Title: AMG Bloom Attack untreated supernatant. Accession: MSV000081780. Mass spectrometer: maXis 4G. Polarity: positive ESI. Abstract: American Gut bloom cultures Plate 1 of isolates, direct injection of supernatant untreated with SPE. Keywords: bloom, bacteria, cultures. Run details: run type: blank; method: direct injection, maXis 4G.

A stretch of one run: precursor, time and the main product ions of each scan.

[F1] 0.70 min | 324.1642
High (over 30%): 272.1362; 210.0901; 292.1645; 269.1623; 164.0932. Mid (10 to 30%): 229.1557; 200.1514; 183.1505; 112.0871; 301.1630; 213.0871; 273.1373; 201.0844. Low (up to 10%): 86.0961; 183.1276; 195.0784; 141.1025; 255.1089; 178.0925; 271.1514; 254.1274; 184.1519; 129.1018; 115.0861; 227.1161; 157.1108; 125.0716; 211.0905.

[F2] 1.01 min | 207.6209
High (over 30%): 130.0493; 84.0432; 143.1157; 86.0945. Mid (10 to 30%): 115.0843; 189.0743; 147.0748; 171.1131. Low (up to 10%): 146.0545; 131.0497; 87.0989; 118.0664; 183.1514; 102.0528; 103.0554; 84.0218; 85.0490; 141.1023; 181.0929; 162.1118; 154.0950; 155.1180; 132.0568; 166.1328; 84.0847; 119.0666; 145.1188; 206.0876.

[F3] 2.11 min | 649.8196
High (over 30%): 314.1716; 649.8178; 217.1194. Mid (10 to 30%): 221.1030; 493.2382; 541.7630; 315.1759; 285.1026; 235.1203; 413.1599; 493.7411. Low (up to 10%): 363.1777; 288.1925; 266.1235; 542.2632; 349.1623; 204.0749; 110.0710; 193.1097; 86.0953; 165.0759; 207.1245; 388.1711; 218.1237; 648.3067; 166.0613; 183.1507; 101.0705.

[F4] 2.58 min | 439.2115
High (over 30%): 211.1060; 439.2117; 183.1159; 324.1693; 86.0804; 229.1133; 326.1483. Mid (10 to 30%): 116.0491; 212.1077; 325.1723. Low (up to 10%): 327.1512; 184.1179; 296.1783; 98.0415; 230.1163; 126.0317; 342.1776; 215.1008; 87.0833; 213.1125; 155.1263; 255.1236; 142.0964; 328.1558; 167.1237; 117.0530; 239.0966.

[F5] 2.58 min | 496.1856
High (over 30%): 351.1392; 266.0648. Mid (10 to 30%): 183.1162; 379.1286; 352.1413. Low (up to 10%): 328.1638; 267.0689; 380.1316; 215.0987; 496.1848; 183.0437; 450.1875; 211.1055; 238.0746; 86.0805; 478.1795; 169.0302; 184.1197; 229.1150; 353.1452; 116.0483; 110.0507; 141.0397; 154.0576; 244.0865; 127.0643; 136.0487; 479.1821.

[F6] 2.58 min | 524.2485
High (over 30%): 197.0928; 312.1348; 169.1028; 310.1567. Mid (10 to 30%): 116.0493; 409.2072; 185.1315; 213.1217; 86.0799; 313.1377; 381.2167. Low (up to 10%): 215.1004; 524.2455; 198.0945; 170.1050; 410.2096; 120.0586; 311.1608; 263.0915; 326.1473; 183.1139; 136.0501; 425.1969; 229.1132; 211.1077; 261.0753; 382.2179; 245.0825.

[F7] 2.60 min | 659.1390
High (over 30%): 659.1390; 344.0770. Mid (10 to 30%): 141.0589; 199.0476; 169.0458; 227.0334; 120.0439; 491.1007; 229.0493. Low (up to 10%): 217.0682; 345.0804; 245.0533; 316.0691; 183.0569; 341.0792; 298.0646; 244.0556; 215.0742; 542.0964; 247.0531; 492.1028; 326.0736; 588.1235; 641.1356; 200.0506; 86.0703; 230.0473; 228.0371.

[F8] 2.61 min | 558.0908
High (over 30%): 360.0389; 263.0272. Mid (10 to 30%): 361.0416. Low (up to 10%): 264.0295; 171.0769; 199.0587; 362.0434; 98.0177; 126.0011; 296.0703; 195.0299.

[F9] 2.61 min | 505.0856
High (over 30%): 229.0575. Mid (10 to 30%): 136.0174; 230.0157; 230.0602; 249.0539. Low (up to 10%): 86.0593; 226.0215; 277.0373; 212.9971; 183.0711; 231.0179; 133.0037; 250.0567; 197.0454; 137.0210; 118.9986; 339.0569; 438.0835; 169.0612; 468.0458; 198.0414; 325.0485; 115.0384; 231.0613; 120.0293.

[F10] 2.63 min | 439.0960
High (over 30%): 211.0504; 439.0955; 324.0848; 183.0676; 86.0578; 326.0614; 229.0536. Mid (10 to 30%): 116.0191; 212.0522. Low (up to 10%): 325.0866; 213.0657; 327.0658; 342.0860; 230.0539; 184.0700; 185.0837; 98.0147; 328.0765; 296.1027; 197.0417; 120.0263; 169.0564; 126.0004; 310.0756; 127.0289; 155.0122; 165.0644; 215.0462.

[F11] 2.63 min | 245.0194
High (over 30%): 245.0199; 120.0273. Mid (10 to 30%): 154.0050. Low (up to 10%): 98.0157; 217.0372; 152.9969; 172.0307; 121.0288; 105.0221; 155.0058; 103.0055; 86.0581; 125.0062; 148.0061; 197.0412; 130.9950; 137.0103; 173.0361; 156.0055; 227.0191; 132.0234; 141.0417; 174.0576; 83.9959; 102.9032; 118.9761; 151.0509; 159.0153.

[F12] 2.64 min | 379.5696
High (over 30%): 118.0432; 245.0403; 217.0548; 344.0563; 143.0660; 227.0203; 171.0506; 268.0681; 102.0172; 120.0369; 229.0353. Mid (10 to 30%): 199.0353; 84.0135; 326.0528; 183.0467; 345.0609; 218.0556; 246.0417; 169.0359; 219.0688; 247.0420; 316.0498; 194.0526; 141.0517; 169.0731. Low (up to 10%): 342.0577; 228.0229; 185.0978.
